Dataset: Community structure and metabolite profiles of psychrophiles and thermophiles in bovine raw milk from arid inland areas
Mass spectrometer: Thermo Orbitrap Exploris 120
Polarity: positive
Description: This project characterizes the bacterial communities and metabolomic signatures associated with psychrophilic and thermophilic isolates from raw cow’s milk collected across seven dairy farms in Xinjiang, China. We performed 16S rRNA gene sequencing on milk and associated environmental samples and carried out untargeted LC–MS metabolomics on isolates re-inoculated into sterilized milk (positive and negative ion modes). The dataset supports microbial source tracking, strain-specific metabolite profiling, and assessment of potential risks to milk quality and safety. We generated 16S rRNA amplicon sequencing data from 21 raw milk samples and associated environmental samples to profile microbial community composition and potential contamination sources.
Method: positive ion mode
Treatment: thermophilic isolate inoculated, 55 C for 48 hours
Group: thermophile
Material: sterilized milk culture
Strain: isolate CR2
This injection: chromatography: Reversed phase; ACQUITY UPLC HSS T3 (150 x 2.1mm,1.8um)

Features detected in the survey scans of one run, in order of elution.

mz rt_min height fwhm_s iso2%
215.4597 0.02 6.9e4 3 -
212.9574 0.02 6.3e4 2 -
292.4269 0.03 5.9e4 3 -
141.9662 0.03 7.7e4 3 -
114.9642 0.05 2.4e5 3 -
112.5199 0.05 1.3e5 3 -
101.0118 0.09 1.3e5 4 -
101.0107 0.11 1.6e5 7 -
101.0098 0.11 8.7e4 5 -
133.9748 0.13 1.8e5 4 -
299.8899 0.13 8.5e4 18 -
249.9136 0.14 1.7e5 11 -
147.9707 0.14 1.2e5 13 -
111.5220 0.15 5.4e5 16 -
125.9642 0.15 1.8e5 5 -
101.5088 0.15 5.1e5 6 -
119.5279 0.15 2.1e5 16 -
185.9891 0.15 1.1e5 23 -
165.9911 0.15 6.6e4 11 -
295.9189 0.15 5.9e4 10 -
156.9908 0.16 5.2e5 21 -
143.9811 0.16 6.0e4 11 -
118.0864 0.16 5.6e5 3 -
100.0139 0.17 5.8e5 22 -
101.5089 0.17 4.9e5 2 -
113.0168 0.17 3.6e5 15 -
101.0117 0.17 2.2e5 11 -
299.9130 0.17 1.2e5 21 -
317.9003 0.17 1.0e5 17 -
161.9698 0.17 4.2e5 28 -
119.9572 0.17 1.0e5 23 -
102.0129 0.17 5.8e4 16 -
255.3759 0.17 1.8e5 12 -
116.9720 0.17 1.3e5 23 -
112.5173 0.17 7.4e4 5 -
112.5199 0.18 2.3e5 11 -
135.9702 0.18 1.2e5 21 -
117.9798 0.18 7.9e4 25 -
128.9509 0.18 4.6e5 5 -
109.0224 0.18 1.5e5 6 -
170.4695 0.18 6.6e4 15 -
142.9913 0.19 2.0e5 22 -
266.8838 0.19 1.8e5 11 -
102.5086 0.19 1.6e5 18 -
280.8927 0.19 1.4e5 18 -
174.9571 0.19 6.5e4 7 -
158.9860 0.19 2.4e5 19 -
259.4021 0.19 1.2e5 7 -
291.3785 0.19 6.6e4 10 -
283.3707 0.20 1.1e5 11 -
292.3761 0.21 1.8e5 13 -
125.9642 0.21 1.4e5 4 -
253.9080 0.21 1.2e5 19 -
270.8868 0.21 1.0e5 22 -
280.9157 0.21 1.0e5 22 -
148.9710 0.21 7.3e4 8 -
285.9108 0.21 7.0e4 14 -
118.0864 0.22 5.3e5 5 -
270.9102 0.22 6.1e4 3 -
114.0166 0.22 1.0e5 12 -
246.3705 0.23 6.0e4 9 -
108.5176 0.24 8.8e4 8 -
142.9591 0.24 6.4e4 5 -
254.9157 0.25 7.1e4 12 -
278.8973 0.25 3.3e5 22 -
217.9987 0.26 2.5e5 20 -
261.8951 0.26 1.8e5 21 -
135.9923 0.26 8.3e4 17 -
260.8951 0.26 7.5e4 27 -
131.9669 0.26 6.9e4 12 -
133.9748 0.26 2.4e5 17 -
308.8878 0.26 1.6e5 21 -
256.9164 0.26 6.1e4 7 -
128.9712 0.27 2.1e5 27 -
112.5197 0.27 1.4e5 1 -
175.9768 0.27 6.9e4 19 -
149.9562 0.28 5.1e5 21 -
169.9775 0.28 3.7e5 25 -
284.9112 0.28 3.6e5 20 -
190.0038 0.28 1.9e5 22 -
112.9763 0.28 1.4e5 27 -
169.9979 0.28 1.4e5 25 -
243.8843 0.28 1.2e5 17 -
256.8920 0.28 1.0e5 19 -
148.9585 0.28 8.6e4 14 -
281.8760 0.28 7.9e4 19 -
370.8355 0.28 1.6e5 11 -
125.9642 0.28 1.2e5 8 -
149.9775 0.28 6.5e4 21 -
263.8906 0.28 6.5e4 18 -
275.8892 0.29 5.4e5 19 -
286.9066 0.29 1.5e5 18 -
128.9509 0.29 5.7e5 20 -
159.9619 0.29 3.0e5 28 -
145.9298 0.29 1.3e5 28 -
273.8937 0.29 1.0e5 16 -
512.8227 0.29 9.4e4 17 -
200.9913 0.29 7.6e4 15 -
280.8681 0.29 6.5e4 18 -
227.9831 0.30 1.8e5 23 -
